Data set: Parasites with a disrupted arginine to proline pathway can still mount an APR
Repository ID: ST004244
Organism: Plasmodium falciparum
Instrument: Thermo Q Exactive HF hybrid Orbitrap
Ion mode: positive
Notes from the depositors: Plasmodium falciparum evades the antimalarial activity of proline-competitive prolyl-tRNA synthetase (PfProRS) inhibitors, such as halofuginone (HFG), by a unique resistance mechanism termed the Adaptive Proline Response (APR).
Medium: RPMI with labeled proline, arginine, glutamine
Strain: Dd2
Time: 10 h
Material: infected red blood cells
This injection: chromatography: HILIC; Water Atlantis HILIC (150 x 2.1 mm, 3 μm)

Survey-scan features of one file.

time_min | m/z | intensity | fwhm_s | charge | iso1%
0.44 | 214.089 | 3.1e7 | 1 | 1 | 12
0.45 | 158.027 | 5.4e6 | 1 | 1 | 7
0.47 | 196.169 | 1.4e7 | 2 | 1 | 13
0.47 | 198.185 | 1.2e7 | 2 | 1 | 13
0.48 | 214.089 | 9.2e7 | 2 | 1 | 11
0.48 | 158.027 | 8.4e6 | 2 | 1 | 7
0.48 | 158.027 | 9.6e6 | 2 | 1 | 6
0.49 | 102.128 | 2.8e7 | 1 | 1 | 7
0.49 | 100.075 | 4.7e6 | 2 | 1 | 6
0.49 | 74.096 | 3.5e7 | 1 | 1 | 5
0.49 | 102.128 | 2.9e7 | 1 | 1 | 7
0.49 | 124.087 | 4.4e6 | 1 | - | -
0.50 | 74.096 | 3.6e7 | 3 | - | -
0.51 | 124.087 | 4.5e6 | 1 | - | -
0.52 | 102.128 | 3.3e7 | 2 | - | -
0.53 | 124.087 | 4.5e6 | 1 | - | -
0.55 | 74.096 | 3.6e7 | 2 | - | -
0.55 | 102.128 | 3.8e7 | 1 | 1 | 0
0.55 | 201.232 | 6.8e6 | 13 | 1 | 12
0.56 | 74.096 | 3.5e7 | 1 | - | -
0.57 | 102.128 | 3.6e7 | 1 | 1 | 0
0.57 | 74.096 | 3.3e7 | 1 | - | -
0.58 | 102.128 | 3.7e7 | 3 | - | -
0.58 | 124.087 | 5.2e6 | 4 | - | -
0.59 | 74.096 | 3.3e7 | 1 | - | -
0.60 | 74.096 | 3.5e7 | 3 | - | -
0.61 | 214.089 | 1.8e7 | 4 | 1 | 0
0.62 | 102.128 | 3.6e7 | 2 | 1 | 6
0.62 | 124.087 | 6.1e6 | 3 | - | -
0.63 | 102.128 | 3.1e7 | 1 | 1 | 7
0.64 | 102.128 | 3.3e7 | 1 | - | -
0.64 | 124.087 | 5.9e6 | 3 | - | -
0.65 | 74.096 | 2.7e7 | 1 | - | -
0.66 | 102.128 | 3.1e7 | 2 | 1 | 7
0.66 | 74.096 | 2.9e7 | 3 | - | -
0.69 | 102.128 | 2.9e7 | 3 | - | -
0.69 | 124.087 | 6.4e6 | 5 | 1 | 7
0.70 | 124.087 | 6.2e6 | 1 | - | -
0.70 | 74.096 | 2.4e7 | 1 | - | -
0.71 | 74.096 | 2.7e7 | 2 | - | -
0.72 | 74.096 | 2.8e7 | 1 | - | -
0.72 | 74.096 | 2.7e7 | 1 | 1 | 0
0.73 | 102.128 | 2.5e7 | 1 | - | -
0.73 | 74.096 | 2.5e7 | 1 | 1 | 0
0.73 | 214.089 | 1.6e7 | 16 | - | -
0.74 | 74.096 | 2.7e7 | 2 | 1 | 0
0.74 | 74.096 | 2.8e7 | 2 | 1 | 0
0.74 | 102.128 | 2.7e7 | 4 | - | -
0.75 | 74.096 | 2.6e7 | 1 | - | -
0.79 | 124.087 | 7.6e6 | 5 | - | -
0.80 | 74.096 | 2.4e7 | 1 | 1 | 5
0.81 | 102.128 | 2.2e7 | 1 | 1 | 7
0.82 | 102.128 | 2.3e7 | 1 | 1 | 7
0.82 | 74.096 | 2.2e7 | 1 | - | -
0.82 | 124.087 | 8.1e6 | 2 | - | -
0.82 | 198.185 | 3.9e6 | 10 | - | -
0.84 | 74.096 | 2.2e7 | 1 | - | -
0.85 | 102.128 | 2.0e7 | 1 | - | -
0.85 | 124.087 | 8.8e6 | 3 | 1 | 7
0.86 | 74.096 | 2.1e7 | 3 | 1 | 0
0.86 | 124.087 | 8.3e6 | 1 | 1 | 7
0.88 | 102.128 | 2.1e7 | 4 | - | -
0.90 | 74.096 | 1.7e7 | 1 | 1 | 6
0.91 | 74.096 | 2.0e7 | 2 | 1 | 5
0.93 | 102.128 | 1.9e7 | 1 | - | -
0.94 | 124.087 | 1.0e7 | 2 | - | -
0.95 | 74.096 | 1.8e7 | 1 | 1 | 0
0.97 | 102.128 | 1.6e7 | 1 | - | -
0.97 | 74.096 | 1.5e7 | 1 | - | -
0.98 | 74.096 | 1.7e7 | 2 | - | -
0.98 | 102.128 | 1.7e7 | 1 | - | -
0.99 | 102.128 | 1.7e7 | 4 | - | -
0.99 | 74.096 | 1.7e7 | 4 | 1 | 0
0.99 | 124.087 | 1.1e7 | 4 | 1 | 7
1.02 | 124.087 | 1.2e7 | 2 | - | -
1.03 | 214.089 | 1.5e7 | 20 | - | -
1.05 | 102.128 | 1.6e7 | 2 | - | -
1.05 | 74.096 | 1.4e7 | 1 | 1 | 5
1.06 | 124.087 | 1.3e7 | 2 | - | -
1.07 | 74.096 | 1.2e7 | 1 | - | -
1.07 | 102.128 | 1.5e7 | 2 | - | -
1.07 | 124.087 | 1.3e7 | 1 | - | -
1.08 | 74.096 | 1.3e7 | 1 | - | -
1.09 | 74.096 | 1.2e7 | 1 | - | -
1.09 | 102.128 | 1.4e7 | 1 | - | -
1.10 | 102.128 | 1.4e7 | 2 | - | -
1.11 | 74.096 | 1.2e7 | 4 | 1 | 4
1.13 | 124.087 | 1.5e7 | 1 | - | -
1.13 | 102.128 | 1.3e7 | 1 | - | -
1.13 | 102.128 | 1.3e7 | 3 | - | -
1.15 | 296.045 | 5.5e6 | 16 | - | -
1.16 | 74.096 | 1.0e7 | 2 | - | -
1.16 | 124.087 | 1.4e7 | 2 | - | -
1.17 | 124.087 | 1.4e7 | 1 | - | -
1.17 | 102.128 | 1.2e7 | 2 | - | -
1.20 | 74.096 | 9.4e6 | 4 | 1 | 5
1.20 | 124.087 | 1.5e7 | 3 | - | -
1.23 | 102.128 | 1.1e7 | 2 | - | -
1.24 | 124.087 | 1.6e7 | 2 | 1 | 7
1.26 | 74.096 | 7.0e6 | 1 | 1 | 5
